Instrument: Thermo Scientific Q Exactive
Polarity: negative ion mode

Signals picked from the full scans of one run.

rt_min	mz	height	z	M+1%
1.07	120.987	5.4e4	-	-
1.08	112.015	5.2e4	-	-
1.10	151.061	1.8e5	-	-
1.13	114.936	5.2e4	-	-
1.13	210.932	4.2e4	-	-
1.16	112.090	4.2e4	-	-
1.17	151.061	1.7e5	-	-
1.20	136.016	5.1e4	-	-
1.25	136.016	5.8e4	-	-
1.27	151.061	1.7e5	-	-
1.28	114.936	4.6e4	-	-
1.28	91.030	4.6e4	-	-
1.34	116.035	7.2e4	-	-
1.35	117.004	4.6e4	-	-
1.35	114.936	4.5e4	-	-
1.37	151.061	1.6e5	-	-
1.40	136.016	5.3e4	-	-
1.45	116.035	7.4e4	-	-
1.45	91.030	4.2e4	-	-
1.45	115.004	4.0e4	-	-
1.52	165.078	4.8e4	-	-
1.54	136.016	6.0e4	-	-
1.60	120.987	5.9e4	-	-
1.61	91.030	4.4e4	-	-
1.72	119.976	4.5e4	-	-
1.78	121.073	4.4e4	-	-
1.79	236.953	4.6e4	-	-
1.85	235.954	2.8e5	-	-
1.85	145.050	4.8e4	-	-
1.86	100.946	4.5e4	-	-
1.88	433.141	9.3e4	1	21
1.89	489.278	1.9e5	1	31
1.89	105.960	4.0e4	-	-
1.90	239.997	9.8e4	-	-
1.93	217.976	1.1e5	-	-
1.93	98.956	4.5e4	-	-
1.94	421.227	1.4e5	1	25
1.94	473.282	1.2e5	1	33
1.94	332.174	3.9e4	-	-
1.95	218.979	1.3e5	-	-
1.95	200.986	9.8e4	-	-
1.95	91.030	4.7e4	-	-
1.97	187.007	1.8e5	1	9
1.97	212.002	8.3e4	-	-
1.97	215.997	7.1e4	-	-
1.99	158.987	4.7e4	-	-
2.00	283.111	6.8e4	-	-
2.00	145.051	4.1e4	-	-
2.02	229.959	5.9e4	-	-
2.04	188.002	6.3e4	-	-
2.05	243.992	1.5e5	-	-
2.06	230.013	1.6e5	1	10
2.06	230.997	8.9e4	-	-
2.08	216.034	1.4e5	-	-
2.08	164.035	7.4e4	-	-
2.08	311.035	4.2e4	-	-
2.09	239.013	1.3e5	-	-
2.10	259.969	5.7e4	-	-
2.12	217.018	8.5e4	-	-
2.13	203.002	8.8e4	-	-
2.16	126.953	2.1e5	-	-
2.16	95.010	4.1e4	-	-
2.17	497.167	2.5e5	1	25
2.17	255.088	9.4e4	2	26
2.17	195.906	3.9e4	-	-
2.18	207.012	9.6e4	-	-
2.18	249.078	9.4e4	2	32
2.18	483.152	4.2e4	-	-
2.19	241.072	2.0e5	2	25
2.21	82.954	1.9e5	-	-
2.21	181.018	4.2e4	-	-
2.21	234.064	3.9e4	-	-
2.22	84.951	6.8e4	-	-
2.23	367.358	1.2e5	-	-
2.23	769.503	8.4e4	1	48
2.23	160.914	4.6e4	-	-
2.26	365.342	6.0e4	-	-
2.26	94.951	4.9e4	-	-
2.26	208.976	4.5e4	-	-
2.26	120.987	4.0e4	-	-
2.27	339.327	9.5e4	1	22
2.27	200.986	8.5e4	-	-
2.27	353.343	4.7e4	-	-
2.27	295.609	4.5e4	-	-
2.27	337.311	4.2e4	-	-
2.28	331.264	4.9e4	-	-
2.29	329.249	1.4e5	1	28
2.29	204.008	4.9e4	-	-
2.30	96.960	2.0e5	-	-
2.30	150.056	1.8e5	-	-
2.30	168.066	1.5e5	-	-
2.30	297.280	1.2e5	1	22
2.31	343.285	3.0e5	1	24
2.31	257.239	1.5e5	-	-
2.31	567.536	1.4e5	1	30
2.31	379.252	1.3e5	-	-
2.31	305.248	1.3e5	1	29
2.31	309.280	1.0e5	1	20
2.31	284.114	1.0e5	-	-
2.31	307.264	8.3e4	-	-
2.31	333.001	7.5e4	-	-
2.31	255.362	5.6e4	-	-
2.32	143.991	1.1e5	-	-
2.32	357.938	1.0e5	-	-
2.32	451.151	8.1e4	-	-
2.32	329.270	5.5e4	-	-
2.32	112.972	4.8e4	-	-
2.32	365.267	4.7e4	-	-
2.32	343.899	4.1e4	-	-
2.32	94.951	4.0e4	-	-
2.33	106.041	4.2e5	-	-
2.33	339.927	1.6e5	-	-
2.33	915.598	1.4e5	1	57
2.33	177.997	7.9e4	-	-
2.33	243.899	7.8e4	-	-
2.33	124.984	6.8e4	-	-
2.33	91.030	4.2e4	-	-
2.33	249.023	4.1e4	-	-
2.34	287.611	1.9e5	2	21
2.34	138.056	1.2e5	-	-
2.34	277.217	7.9e4	-	-
2.34	248.149	6.4e4	-	-
2.34	221.987	5.5e4	-	-
2.34	338.931	5.3e4	-	-
2.34	421.876	5.0e4	-	-
2.34	417.905	4.4e4	-	-
2.34	195.953	4.3e4	-	-
2.35	253.217	4.0e5	1	21
2.35	283.110	2.0e5	-	-
2.35	267.233	8.8e4	-	-
2.35	773.588	8.7e4	1	72
2.35	278.000	6.0e4	-	-
2.35	95.952	4.8e4	-	-
2.35	231.943	4.4e4	-	-
2.36	315.254	4.1e5	1	22
2.36	182.046	3.2e5	1	7
2.36	539.504	1.5e5	1	41
2.36	148.952	1.3e5	-	-
2.36	288.619	1.3e5	2	25
2.36	107.050	1.2e5	-	-
2.36	511.473	8.9e4	-	-
2.36	248.093	6.7e4	-	-
2.36	256.104	6.2e4	-	-
2.36	512.476	5.0e4	-	-
2.36	95.010	4.9e4	-	-
2.36	301.238	4.4e4	-	-
2.36	121.072	4.3e4	-	-
2.36	337.236	4.2e4	-	-
2.36	136.016	3.9e4	-	-
2.37	241.217	4.2e5	1	18
2.37	447.134	2.0e5	1	17
2.37	529.462	1.6e5	1	43
2.37	351.221	1.1e5	-	-
2.37	679.317	6.6e4	-	-
2.37	136.892	6.2e4	-	-
2.37	220.147	6.1e4	-	-
2.37	975.619	5.1e4	-	-
2.37	805.578	4.2e4	1	57
2.37	669.531	4.1e4	-	-
2.37	675.521	4.1e4	-	-
2.37	947.588	4.1e4	-	-
2.37	239.202	4.0e4	-	-
2.38	703.552	3.9e4	1	49
2.39	163.040	4.4e5	-	-
2.39	255.104	2.0e5	-	-
2.40	655.552	2.8e5	1	44
2.40	301.217	2.3e5	1	24
2.40	275.046	1.8e5	-	-
2.40	251.013	1.4e5	-	-
2.40	214.108	1.4e5	-	-
2.40	697.292	7.9e4	-	-
2.40	277.181	7.5e4	-	-
2.40	698.286	6.2e4	-	-
2.40	621.474	6.0e4	-	-
2.40	651.521	5.5e4	-	-
2.40	313.239	5.1e4	-	-
2.41	154.014	2.8e5	1	7
2.41	149.024	1.8e5	-	-
2.41	599.489	1.5e5	1	43
2.41	225.186	4.5e4	-	-
2.41	171.056	4.4e4	-	-
2.42	297.243	3.7e5	1	22
2.42	585.329	1.0e5	1	38
2.42	81.046	4.3e4	-	-
2.42	120.987	4.0e4	-	-
2.43	293.176	2.6e5	1	17
2.43	255.365	1.2e5	-	-
2.44	655.422	3.5e5	1	38
2.44	296.617	1.1e5	2	30
2.44	305.024	9.0e4	-	-
2.44	629.527	8.4e4	-	-
2.44	701.557	8.3e4	1	47
2.44	101.981	5.3e4	-	-
2.44	729.589	4.3e4	-	-
2.44	356.172	4.2e4	-	-
2.44	118.005	4.1e4	-	-
2.45	233.155	3.3e5	-	-
2.45	253.123	7.6e4	-	-
2.45	715.443	4.8e4	-	-
2.46	167.037	4.3e4	-	-
2.48	269.212	3.2e5	-	-
2.48	706.636	4.5e4	-	-
2.49	115.921	2.5e5	-	-
2.49	221.082	1.6e5	-	-
2.49	265.181	9.6e4	-	-
2.49	234.158	5.0e4	-	-
2.50	188.951	1.8e5	-	-
2.50	164.035	1.7e5	-	-
2.50	343.170	1.1e5	1	23
2.50	120.045	7.5e4	-	-
2.50	396.349	7.3e4	-	-
2.50	221.155	6.4e4	-	-
2.50	309.207	4.5e4	-	-
2.50	121.944	4.5e4	-	-
2.50	80.965	4.5e4	-	-
2.50	151.948	4.1e4	-	-
2.51	113.024	2.7e5	-	-
2.51	91.022	2.3e5	-	-
2.51	190.949	1.1e5	-	-
2.51	242.176	9.7e4	-	-
2.51	126.953	8.7e4	-	-
2.51	295.228	7.6e4	-	-
2.51	196.025	7.4e4	-	-
2.51	248.093	7.0e4	-	-
2.51	247.170	5.7e4	-	-
2.51	234.077	5.3e4	-	-
2.51	168.981	4.9e4	-	-
2.51	116.921	4.4e4	-	-
2.51	190.087	4.3e4	-	-
2.51	193.014	4.1e4	-	-
2.52	110.958	4.1e5	-	-
2.52	420.250	3.5e5	-	-
2.52	473.384	3.5e5	1	40
2.52	443.247	3.1e5	-	-
2.52	498.274	2.2e5	-	-
2.52	373.045	2.0e5	-	-
2.52	147.012	2.0e5	-	-
2.52	365.118	1.9e5	-	-
2.52	149.009	1.9e5	-	-
2.52	504.308	1.6e5	-	-
2.52	213.015	1.3e5	-	-
2.52	255.197	9.1e4	-	-
2.52	136.991	8.3e4	-	-
2.52	270.216	7.9e4	-	-
2.52	339.327	6.8e4	-	-
2.53	487.363	3.1e5	-	-
2.53	431.337	2.8e5	1	35
2.53	211.134	2.1e5	-	-
2.53	314.078	2.0e5	-	-
2.53	215.119	1.9e5	-	-
2.53	613.541	1.8e5	-	-
2.53	539.252	1.7e5	-	-
2.53	99.009	1.4e5	-	-
2.53	467.255	1.3e5	-	-
2.53	166.040	1.2e5	-	-
2.53	428.112	9.9e4	-	-
2.53	517.202	8.8e4	-	-
2.53	434.555	8.4e4	-	-
2.53	641.573	7.6e4	-	-
2.53	239.129	6.7e4	-	-
2.53	104.458	6.3e4	-	-
2.54	179.035	3.3e5	-	-
2.54	501.416	2.9e5	1	34
2.54	436.245	2.8e5	-	-
2.54	142.917	2.4e5	-	-
2.54	400.306	2.0e5	1	27
2.54	299.259	1.6e5	1	21
2.54	299.026	1.3e5	-	-
2.54	374.476	1.2e5	-	-
2.54	254.882	1.2e5	-	-
2.54	122.025	1.0e5	-	-
2.54	309.174	8.7e4	-	-
2.54	148.040	7.0e4	-	-
2.55	401.291	4.3e5	1	23
2.55	467.244	3.5e5	1	32
2.55	404.301	3.2e5	-	-
2.55	715.609	2.7e5	1	65
2.55	792.574	2.6e5	-	-
2.55	298.943	2.3e5	-	-
2.55	224.028	2.2e5	-	-
2.55	415.306	1.4e5	-	-
2.55	479.338	1.2e5	-	-
2.55	421.253	1.2e5	-	-
2.55	448.328	1.1e5	-	-
2.55	84.009	1.1e5	-	-
2.56	687.578	3.8e5	-	-
2.56	180.827	2.2e5	-	-
2.56	722.598	1.6e5	-	-
2.56	373.260	1.5e5	-	-
2.56	487.173	1.4e5	-	-
2.56	374.012	1.2e5	-	-
2.56	253.144	6.3e4	-	-
2.56	100.856	5.4e4	-	-
2.57	163.896	4.1e5	-	-
2.57	421.227	3.7e5	-	-
2.57	255.362	3.0e5	1	17
2.57	421.309	2.1e5	-	-
2.57	271.228	1.7e5	-	-
2.57	669.163	1.4e5	-	-
2.57	119.947	1.4e5	-	-
2.57	120.016	1.3e5	-	-
2.57	79.957	5.3e4	-	-
2.57	694.567	3.8e5	-	-
2.57	372.275	3.7e5	-	-
2.57	417.418	2.1e5	-	-
2.57	791.552	1.7e5	-	-
2.57	421.333	1.3e5	-	-
2.57	250.003	4.9e4	-	-
2.58	265.148	4.1e5	-	-
2.58	165.894	3.8e5	-	-
2.58	269.248	3.0e5	-	-
2.58	240.059	2.4e5	-	-
2.58	457.226	2.4e5	-	-
2.58	225.025	1.9e5	-	-
2.58	249.052	1.5e5	-	-
2.59	283.112	3.3e5	1	16
2.59	100.737	3.2e5	-	-
2.59	376.271	3.2e5	1	38
2.59	361.064	2.7e5	-	-
2.59	659.547	2.6e5	1	60
2.59	688.581	2.4e5	1	20
2.59	747.599	1.5e5	-	-
2.59	237.149	1.5e5	-	-
2.59	184.823	1.3e5	-	-
2.59	100.869	1.1e5	-	-
2.59	94.083	5.8e4	-	-
2.60	410.199	4.3e5	-	-
2.60	333.091	4.1e5	-	-
2.60	373.260	3.7e5	-	-
2.60	666.536	3.2e5	-	-
2.60	182.825	2.7e5	-	-
2.60	407.257	1.8e5	-	-
2.60	80.940	1.7e5	-	-
2.60	267.090	1.6e5	-	-
2.60	166.984	1.6e5	-	-
2.60	97.450	1.5e5	-	-
2.60	210.931	7.0e4	-	-
2.60	441.231	6.2e4	-	-
2.61	297.244	3.4e5	-	-
2.61	164.035	2.7e5	-	-
2.61	412.219	2.1e5	-	-
2.61	283.418	2.1e5	-	-
2.61	78.941	1.6e5	-	-
2.61	496.239	1.3e5	-	-
2.61	100.986	1.2e5	-	-
2.61	144.975	5.8e4	-	-
2.61	77.934	4.6e4	-	-
2.62	192.049	2.6e5	-	-
2.62	297.047	1.9e5	-	-
2.62	487.400	1.8e5	-	-
2.62	241.217	1.4e5	-	-
2.62	92.050	1.1e5	-	-
2.62	138.092	5.9e4	-	-
2.63	429.195	4.0e5	-	-
2.63	413.197	2.7e5	-	-
2.63	208.934	1.9e5	-	-
2.63	137.987	1.4e5	-	-
2.63	453.204	9.8e4	-	-
2.63	168.981	9.7e4	-	-
2.63	279.163	8.9e4	-	-
2.63	84.009	8.3e4	-	-
2.63	361.041	6.4e4	-	-
2.63	266.151	5.2e4	-	-
2.64	449.173	1.8e5	-	-
2.64	371.281	1.7e5	-	-
2.64	459.332	1.4e5	-	-
2.64	279.124	1.4e5	-	-
2.64	212.129	9.1e4	-	-
2.64	351.218	8.9e4	-	-
2.64	80.965	8.8e4	-	-
2.64	99.045	8.6e4	-	-
2.64	142.020	4.6e4	-	-
2.64	97.029	4.3e4	-	-
2.65	163.076	3.4e5	-	-
2.65	470.242	2.8e5	-	-
2.65	461.348	1.9e5	-	-
2.65	293.179	1.5e5	-	-
2.65	443.223	1.1e5	-	-
2.65	95.952	8.7e4	-	-
2.65	361.480	8.5e4	-	-
2.65	239.129	8.0e4	-	-
2.66	133.992	2.3e5	-	-
2.66	333.229	1.8e5	1	29
2.66	498.274	1.2e5	-	-
2.66	132.045	1.1e5	-	-
2.66	122.022	1.1e5	-	-
2.66	203.083	9.5e4	-	-
2.66	763.521	8.8e4	-	-
2.66	539.251	8.5e4	-	-
2.66	228.205	7.5e4	-	-
2.66	95.976	7.1e4	-	-
2.66	176.072	6.9e4	-	-
2.66	510.224	6.9e4	-	-
2.66	349.202	5.8e4	-	-
2.67	179.038	4.3e5	-	-
2.67	445.199	2.2e5	-	-
2.67	511.220	2.1e5	-	-
2.67	98.025	1.9e5	-	-
2.67	145.087	1.8e5	-	-
2.67	487.173	1.6e5	-	-
